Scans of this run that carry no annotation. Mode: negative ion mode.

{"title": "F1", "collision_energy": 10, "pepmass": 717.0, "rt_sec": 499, "peaks": [[335.0, 380], [341.0, 492], [422.9, 872], [428.9, 535], [432.9, 478], [446.9, 577], [452.9, 352], [466.9, 310], [467.3, 422], [470.9, 295], [472.9, 338], [492.9, 352], [536.9, 436], [552.9, 436], [572.9, 492], [596.9, 380], [636.9, 647], [638.8, 324], [656.8, 310], [676.8, 774], [696.8, 394], [716.9, 999]]}

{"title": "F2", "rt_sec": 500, "peaks": [[301.2, 605], [314.8, 303], [323.0, 182], [334.0, 212], [340.8, 666], [354.8, 121], [359.0, 454], [379.7, 454], [406.7, 424], [434.2, 999], [448.6, 182], [520.0, 242], [531.0, 454], [552.0, 605], [668.4, 303]]}

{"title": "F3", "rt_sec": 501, "peaks": [[301.2, 212], [319.8, 121], [322.8, 454], [338.9, 515], [358.6, 696], [368.2, 394], [380.0, 242], [398.3, 91], [405.2, 151], [421.7, 969], [428.0, 999], [448.3, 182], [466.0, 242], [485.5, 182], [492.7, 212], [515.0, 242], [750.8, 303]]}

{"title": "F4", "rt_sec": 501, "peaks": [[302.4, 381], [319.2, 254], [334.7, 291], [338.0, 218], [343.0, 127], [359.2, 599], [367.6, 381], [374.8, 127], [379.2, 73], [386.9, 999], [398.7, 254], [406.0, 164], [444.6, 109], [469.3, 200], [487.3, 127], [491.0, 54], [531.5, 109], [540.7, 54], [802.0, 436]]}

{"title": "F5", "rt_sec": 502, "peaks": [[322.8, 88], [339.3, 175], [354.8, 140], [358.9, 999], [370.4, 333], [389.8, 158], [400.6, 105], [408.0, 350], [414.3, 53], [430.2, 263], [480.3, 53], [488.3, 105], [531.8, 140], [539.5, 35], [553.0, 105], [639.3, 53], [689.0, 70]]}

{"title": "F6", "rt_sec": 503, "peaks": [[302.0, 333], [318.2, 333], [339.2, 333], [358.8, 999], [362.8, 666], [378.8, 708], [403.0, 208], [406.8, 583], [434.9, 749], [453.4, 208], [478.7, 250], [502.1, 291], [578.4, 958], [921.0, 749]]}

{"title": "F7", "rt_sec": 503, "peaks": [[301.3, 410], [314.5, 282], [319.1, 359], [322.8, 205], [334.9, 307], [338.8, 461], [359.2, 999], [379.4, 154], [395.2, 256], [408.0, 205], [419.0, 205], [423.8, 102], [433.1, 845], [461.5, 615], [482.6, 154], [526.0, 307], [538.0, 768], [549.0, 845], [626.4, 128], [718.6, 154], [795.2, 384], [901.4, 256]]}

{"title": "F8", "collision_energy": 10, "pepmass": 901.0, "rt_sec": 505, "peaks": [[351.1, 222], [385.0, 271], [391.1, 247], [392.0, 407], [410.9, 333], [430.9, 247], [433.0, 259], [454.0, 518], [488.9, 333], [526.8, 234], [529.0, 370], [563.0, 308], [580.9, 432], [620.8, 284], [673.0, 259], [680.9, 333], [696.9, 284], [716.8, 765], [732.8, 370], [760.8, 271], [800.8, 518], [900.9, 999]]}

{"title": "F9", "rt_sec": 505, "peaks": [[338.5, 845], [359.0, 922], [362.0, 154], [385.4, 730], [398.8, 692], [403.1, 845], [409.2, 384], [428.9, 999], [451.1, 230], [512.5, 77], [532.8, 346], [539.7, 384], [597.6, 192], [954.7, 115]]}

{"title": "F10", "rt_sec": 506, "peaks": [[301.7, 404], [320.4, 999], [339.8, 106], [342.7, 425], [347.0, 191], [358.5, 872], [378.1, 170], [387.5, 234], [404.6, 128], [418.8, 213], [442.6, 106], [545.3, 64], [572.7, 255]]}

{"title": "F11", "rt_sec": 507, "peaks": [[302.2, 204], [314.2, 613], [323.0, 636], [340.0, 409], [347.0, 340], [357.5, 91], [400.4, 227], [406.6, 136], [418.8, 204], [427.1, 999], [469.0, 681], [512.8, 409], [532.7, 68], [645.0, 204], [945.4, 136]]}

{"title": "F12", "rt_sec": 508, "peaks": [[300.7, 148], [325.0, 999], [334.0, 333], [343.4, 222], [368.8, 555], [406.3, 370], [409.3, 721], [456.8, 407], [517.0, 166], [532.0, 278], [602.6, 222]]}

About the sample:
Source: Mus musculus
Instrument: ABI Sciex 5500 QTrap
Genotype: wild type
Method: precursor scan 255, negative mode, C18
Time: embryonic day 18.5
Material: embryonic eye lens
Run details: chromatography: Reversed phase; Thermo Accucore C18 (100 x 4.6mm, 2um); sample source: Eye lens tissue
Dataset: Deficiency in glutathione peroxidase 4 (GPX4) results in abnormal lens development and newborn cataract
